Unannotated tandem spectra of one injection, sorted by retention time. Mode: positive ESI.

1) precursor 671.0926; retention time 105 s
      m/e    height
  287.038        21
  363.041        21
  365.042        14
  459.023        18
  460.032        16
  461.128        18
  557.091       100
  558.090        21
  559.107        36
  571.056        32
  576.088        16
  647.029        16
  665.036        18
  671.100        40

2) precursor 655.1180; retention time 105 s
      m/e    height
  349.065        50
  375.165        28
  427.119        59
  429.125        45
  469.183        24
  539.024        26
  541.126       100
  542.107        31
  543.120        42
  559.120        33
  561.122        26
  631.034        24
  633.008        38
  651.046        35

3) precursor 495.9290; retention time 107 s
      m/e    height
  136.919        62
  287.040       100
  305.044        68
  326.087        32
  328.066        34
  360.923        78
  375.076        45
  378.920        89
  398.073        35
  402.901        33
  428.894        30
  454.892        36
  472.904        42
  495.930        33

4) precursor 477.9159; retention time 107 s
      m/e    height
  281.183        18
  303.967        17
  305.054        24
  324.907        16
  336.942        27
  360.920        69
  367.950        17
  378.923       100
  380.995        17
  396.903        17
  398.936        18
  406.912        17
  453.947        22
  472.902        24

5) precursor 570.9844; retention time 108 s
      m/e    height
  228.999        53
  277.967        49
  306.946        56
  309.207        46
  313.006        48
  344.994        50
  395.959        47
  403.136        52
  411.951        48
  412.941        50
  438.981        69
  474.985       100
  477.032        53
  496.920        83

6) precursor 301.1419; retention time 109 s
      m/e    height
   96.044        69
  278.078        62
  297.962        67
  299.180       100

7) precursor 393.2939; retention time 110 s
      m/e    height
  102.040        10
  134.926         8
  151.858         8
  262.932         4
  269.137        12
  279.961         9
  322.019         4
  346.001         8
  348.145         7
  363.893        11
  369.937         6
  370.210         9
  391.482         6
  393.299       100

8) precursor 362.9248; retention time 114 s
      m/e    height
  262.940        28
  279.900        30
  285.109        33
  299.131        73
  315.130        42
  317.108       100
  321.037        28
  321.983        57
  330.909        33
  334.061        32
  352.854        23
  361.259        22

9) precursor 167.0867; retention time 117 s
      m/e    height
   95.056        10
   95.963         5
   96.040       100
   96.934         6
  107.055        15
  118.092        12
  122.075        14
  137.028        11
  140.062         4

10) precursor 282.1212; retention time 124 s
      m/e    height
   94.037        11
   97.026         6
  101.054        10
  108.043        10
  115.037         9
  119.034        42
  121.062         7
  123.078        17
  136.062       100
  137.057        18
  150.081        17
  265.106         7
  280.139        17
  282.118        37

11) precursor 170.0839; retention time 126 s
      m/e    height
   91.068        17
   93.068        10
   94.062        12
   95.074        20
   97.039        25
  106.063       100
  109.061        15
  111.060        11
  111.112        12
  122.053        13
  123.076        12
  124.104        19
  134.058        93
  152.071        51

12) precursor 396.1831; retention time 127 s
      m/e    height
   94.037        11
  108.040        10
  121.057         6
  123.069         7
  133.060         8
  136.061        10
  137.052        11
  141.068         5
  150.077        46
  151.076         7
  250.122         6
  266.119         5
  394.183        15
  396.183       100

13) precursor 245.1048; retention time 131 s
      m/e    height
   94.050         5
   96.043         6
   98.057        23
  102.089         6
  103.051         8
  108.043         8
  110.055        11
  114.050         4
  121.047         4
  125.069       100
  130.065        26
  143.063         4
  153.089         4
  181.097        33

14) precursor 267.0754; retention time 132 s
      m/e    height
   94.040        17
  107.053        18
  109.057         9
  112.048        10
  114.088        17
  119.036        33
  120.044        10
  121.073        10
  130.059         9
  136.057       100
  137.050        25
  164.085        11
  184.044         9
  267.077        22

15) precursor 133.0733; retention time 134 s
      m/e    height
   83.290        29
  110.185       100

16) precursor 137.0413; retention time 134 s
      m/e    height
  110.033       100

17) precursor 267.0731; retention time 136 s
      m/e    height
   94.034        22
   96.073        11
   97.957        11
  107.041        17
  110.039        19
  113.030        15
  119.032        71
  122.119        12
  130.060        14
  136.060       100
  137.047        13
  142.118        12
  150.078        11
  265.081        12

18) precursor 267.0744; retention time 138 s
      m/e    height
   96.071        21
   97.029        14
  107.053        11
  108.071        10
  110.094        17
  115.045        10
  119.032        40
  120.037        10
  134.097        15
  136.060       100
  137.045        12
  166.107        15
  265.117        14
  267.073        46

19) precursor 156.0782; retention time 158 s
      m/e    height
   95.092         2
  111.090        15
  138.069       100
  142.046         1

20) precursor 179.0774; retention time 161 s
      m/e    height
   91.037        19
   93.066        58
   99.072        20
  102.082        22
  103.057        35
  104.031        24
  104.997        37
  107.019        20
  111.080       100
  117.041        39
  119.051        26
  121.074        44
  124.954        23
  144.047        23

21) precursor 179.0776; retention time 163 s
      m/e    height
   91.046        34
   93.057        32
   96.039        16
   97.005        26
  101.047        22
  105.006        21
  108.081        15
  110.058        17
  111.081       100
  112.090        15
  117.037        18
  119.035        11
  121.078        18
  163.053        12

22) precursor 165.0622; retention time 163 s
      m/e    height
   92.018        56
   93.042        42
   97.062        35
  101.059        87
  102.057         7
  104.041       100
  105.069        69
  106.086        46
  108.041        30
  110.054        42
  123.063        31
  151.021        38

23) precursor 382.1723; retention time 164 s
      m/e    height
   99.086        10
  111.077        20
  125.067        16
  134.961         9
  137.046        15
  144.096         8
  230.097         9
  250.127        18
  303.014        35
  304.154         8
  309.145        12
  318.016        10
  380.159         9
  382.173       100

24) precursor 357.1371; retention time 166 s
      m/e    height
   91.050        21
   93.066         9
   94.035        10
   95.083         9
   99.026        17
  100.083         7
  104.998        30
  110.054         9
  111.080       100
  112.081         5
  117.036        28
  119.032         9
  143.049        14
  179.073        24

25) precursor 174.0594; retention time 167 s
      m/e    height
   91.050         7
   98.063         6
  102.048       100
  103.051        74
  104.054         6
  111.070        10
  115.034         7
  128.049        26
  129.047        14
  130.061        61
  131.039         5
  133.049         8
  146.050        12
  154.037         7

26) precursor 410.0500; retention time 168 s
      m/e    height
  120.077        13
  154.020         8
  266.122        13
  268.054        10
  274.021        11
  276.109         9
  303.988         9
  305.981        14
  309.989         9
  317.065        17
  318.046         9
  348.026        11
  390.119         8
  410.049       100

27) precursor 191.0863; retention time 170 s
      m/e    height
   91.048        23
   92.041        13
  102.047        14
  103.049        38
  104.049        29
  108.051        19
  115.044        12
  117.053        61
  118.060        44
  119.057       100
  129.045        48
  132.054        17
  147.056        53
  191.084        17

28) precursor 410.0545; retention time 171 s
      m/e    height
   97.966        27
  108.043        42
  110.056        19
  111.056        20
  112.953        20
  130.076        20
  137.061        22
  275.087        28
  276.963        22
  277.991        20
  280.140        22
  283.054        45
  302.016        19
  410.050       100

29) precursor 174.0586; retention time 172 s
      m/e    height
   91.050        11
  101.032        12
  102.044       100
  103.050        88
  104.049        20
  105.054         6
  117.063        13
  118.068         7
  128.049        40
  129.051        41
  130.062        88
  131.066         9
  146.061        56
  174.056        50

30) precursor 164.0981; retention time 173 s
      m/e    height
   86.088         9
   94.033        12
  104.048        28
  105.071        27
  107.034        45
  111.024        29
  117.044        20
  120.038        34
  121.046       100
  124.066        20
  144.983         8
  162.067        20

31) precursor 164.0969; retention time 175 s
      m/e    height
   93.033        58
   94.035        38
   96.052        25
  105.063        31
  112.134        18
  120.052        37
  121.048       100
  122.044        17
  123.058        29
  148.063        32
  162.080        17

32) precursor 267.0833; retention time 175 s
      m/e    height
  100.063        22
  105.998        16
  107.050        33
  110.039        36
  120.937        21
  122.072        25
  123.071        25
  131.972        18
  133.052        18
  136.062       100
  137.051        32
  148.056        31
  150.083        25
  203.043        18

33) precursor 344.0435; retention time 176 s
      m/e    height
  109.029        34
  121.043        42
  125.083        39
  130.057        32
  164.089       100
  245.019        35
  258.972        55
  299.191        32
  301.012        50
  303.014        76
  317.031        44
  326.160        34
  342.153        47
  344.042        51

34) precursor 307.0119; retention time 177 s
      m/e    height
   96.042        28
  102.040        22
  121.065        33
  122.068        36
  126.052        34
  130.057        49
  147.060        22
  155.084       100
  164.095        51
  181.076        30
  257.086        30
  276.107        38
  284.032        28
  291.145        25

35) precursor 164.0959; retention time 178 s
      m/e    height
   92.032        11
   93.027        32
   94.036       100
   95.044        12
  108.046        54
  119.034        59
  120.041        59
  121.052        93
  122.061        22
  123.056        14
  124.082        18
  125.072        11
  148.049        12
  152.023        13

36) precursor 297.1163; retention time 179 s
      m/e    height
  103.045        27
  104.054        33
  107.050        37
  110.037        55
  111.037        27
  120.024        37
  122.058        27
  134.075        28
  136.063        27
  137.044       100
  155.072        28
  254.984        28
  279.108        47
  295.129        54

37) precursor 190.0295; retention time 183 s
      m/e    height
  100.961        16
  101.036        30
  103.051        77
  114.094        26
  115.050        25
  116.946         7
  117.047        32
  118.046        22
  119.054       100
  124.047        38
  132.086        21
  148.057        30
  173.064        34
  174.035        19

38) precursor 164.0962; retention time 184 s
      m/e    height
   93.027        11
   94.039        61
   96.052        12
  106.036         8
  107.043        15
  108.044        40
  109.046         8
  119.033        26
  120.043        35
  121.049       100
  122.056        32
  123.062        19
  149.071        14
  164.093        67

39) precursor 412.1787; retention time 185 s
      m/e    height
  102.057        12
  125.068        23
  164.085        19
  251.026        12
  266.125        15
  267.091        20
  278.119        16
  279.184        12
  280.136        12
  282.104        17
  321.046        15
  322.032        15
  410.170        14
  412.180       100

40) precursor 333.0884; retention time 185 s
      m/e    height
   93.042       100
  107.045        86
  110.068        78
  121.105        73
  123.054        58
  135.120        61
  155.117        76
  165.041        90
  261.013        58
  284.044        97
  287.103        63
  296.003        63
  314.131        70
  331.089        61

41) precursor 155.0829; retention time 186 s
      m/e    height
   99.093        52
  107.064        25
  108.062        26
  110.056        54
  113.031        24
  115.083        14
  127.082       100
  129.062         5
  129.962        12

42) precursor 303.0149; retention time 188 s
      m/e    height
   93.951        75
   94.044        80
   97.031        78
   99.077       100
  109.046        52
  118.983        60
  124.074        66
  126.066        78
  136.147        65
  143.078        60
  176.980        80
  260.154        66
  264.015        75
  284.075        55

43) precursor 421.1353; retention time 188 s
      m/e    height
   94.063        13
   95.062        14
  107.047        24
  123.062        11
  125.063        12
  267.087        18
  281.075        13
  287.040       100
  288.055        12
  305.054        27
  328.064        32
  333.074        16
  334.107        11
  377.313        11

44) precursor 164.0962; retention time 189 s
      m/e    height
   92.024        10
   93.029        17
   94.037        45
   96.052        19
  105.067         7
  107.038        21
  108.046        37
  119.035        34
  120.042        63
  121.050       100
  122.056        17
  123.069        17
  149.080         9
  152.027         8

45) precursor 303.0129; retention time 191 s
      m/e    height
  100.966        38
  101.025        59
  111.041        71
  112.077        84
  116.962       100
  125.123        47
  128.076        47
  136.984        66
  160.021        84
  260.177        65
  270.079        50
  285.147        41
  285.957        54
  286.120        62

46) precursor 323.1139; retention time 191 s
      m/e    height
  107.049        62
  121.050        26
  124.076        25
  125.068        34
  145.967        24
  148.983        24
  150.063        30
  159.983        28
  164.102        29
  165.101        33
  260.072       100
  261.073        76
  272.082        27
  279.086        24

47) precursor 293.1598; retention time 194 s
      m/e    height
   94.033        55
   96.042        65
   99.036        94
   99.088        72
  105.007        50
  110.067        49
  119.032        99
  121.050        93
  122.050        51
  133.045        51
  137.038        52
  164.090       100
  205.112        52
  257.132        86

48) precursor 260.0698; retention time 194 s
      m/e    height
   99.019        35
  101.059        82
  108.037        40
  109.070        53
  113.036       100
  115.048        37
  126.026        25
  127.046        49
  130.062        50
  133.001        36
  137.130        35
  149.129        25
  154.076        44
  159.979        32

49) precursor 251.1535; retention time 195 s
      m/e    height
   93.041        12
   94.048        13
   95.061         7
   96.064         7
  101.057         6
  107.040        11
  108.061         6
  109.085         8
  110.073       100
  120.056         8
  123.063         6
  132.065         7
  151.083         9
  251.152        28

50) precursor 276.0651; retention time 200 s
      m/e    height
   96.064        57
  107.044        98
  110.067        96
  113.949        25
  119.044        64
  124.061        47
  130.971        64
  136.028        92
  137.044        91
  260.055        40
  260.217       100
  265.000        53
  273.856        17
  274.088        98

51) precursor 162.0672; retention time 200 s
      m/e    height
   90.040        13
   93.031        42
   94.037        48
   96.055        21
  100.965        18
  105.034        23
  107.036        19
  108.044        44
  116.973        13
  119.043        23
  120.042        38
  121.048       100
  122.064        18
  123.072        12

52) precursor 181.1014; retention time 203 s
      m/e    height
   92.050         5
   95.062         9
   96.062        18
  107.051       100
  108.050        21
  110.053        18
  112.985        13
  117.050        13
  119.063        16
  125.067        17
  126.069         9
  132.027        15
  135.992         4
  138.054        20

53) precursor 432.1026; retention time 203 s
      m/e    height
  277.070        42
  280.019        13
  283.006        17
  294.056        15
  299.013        18
  301.025        30
  302.032        22
  317.025       100
  318.095        34
  321.116        23
  340.040        17
  342.040        17
  369.037        13
  387.126        14

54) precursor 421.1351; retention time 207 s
      m/e    height
  108.051         6
  125.069         9
  276.069        11
  279.078         6
  287.043       100
  288.047         8
  289.102         5
  305.053        83
  306.059        11
  307.054         5
  307.154        13
  328.072        49
  329.063         9
  421.133        22

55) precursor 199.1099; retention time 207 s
      m/e    height
   91.055        52
   96.035        48
   98.049        42
  107.063        42
  115.053        63
  116.986        40
  120.063        71
  121.069        36
  125.064        48
  134.057        48
  134.970        43
  138.064        56
  143.068        40
  153.105       100

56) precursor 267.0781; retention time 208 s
      m/e    height
   91.051        34
   97.995        28
  107.049       100
  108.048        54
  110.034        18
  113.028        25
  117.073        44
  119.029        75
  121.046        24
  138.030        52
  162.083        28
  168.075        42
  197.184        19
  265.115        27

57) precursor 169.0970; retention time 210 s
      m/e    height
   97.073        56
   98.055        93
  106.058       100
  113.108        28
  115.050        21
  151.048        35

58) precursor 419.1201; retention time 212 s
      m/e    height
  135.045        19
  147.033        12
  274.064        13
  276.070        19
  285.021        28
  286.024        19
  287.049       100
  288.040        24
  289.099        12
  303.048        37
  305.053        90
  306.944        12
  326.112        12
  328.066        56

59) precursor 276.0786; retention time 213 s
      m/e    height
   98.060        70
   99.054        81
  112.074        68
  114.024        52
  114.976       100
  122.057        81
  125.067        76
  127.033        62
  130.048        83
  143.075        87
  143.983        67
  220.970        56
  261.086        56
  274.105        73

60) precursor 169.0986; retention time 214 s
      m/e    height
   96.073       100
   97.089        39
   98.054        83
   99.977         6
  117.049        17
  122.103        40
  126.055        27
  138.048        38
  144.968         4

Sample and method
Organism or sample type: Bacillus velezensis
MS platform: micrOTOF-Q II
Preparation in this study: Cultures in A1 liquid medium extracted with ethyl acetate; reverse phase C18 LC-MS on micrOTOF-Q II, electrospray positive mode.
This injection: method: C18 reverse phase, ESI positive, micrOTOF-Q II; medium: A1 liquid medium; insecticidal activity class: C; material: bacterial culture extract; extract: ethyl acetate
Project: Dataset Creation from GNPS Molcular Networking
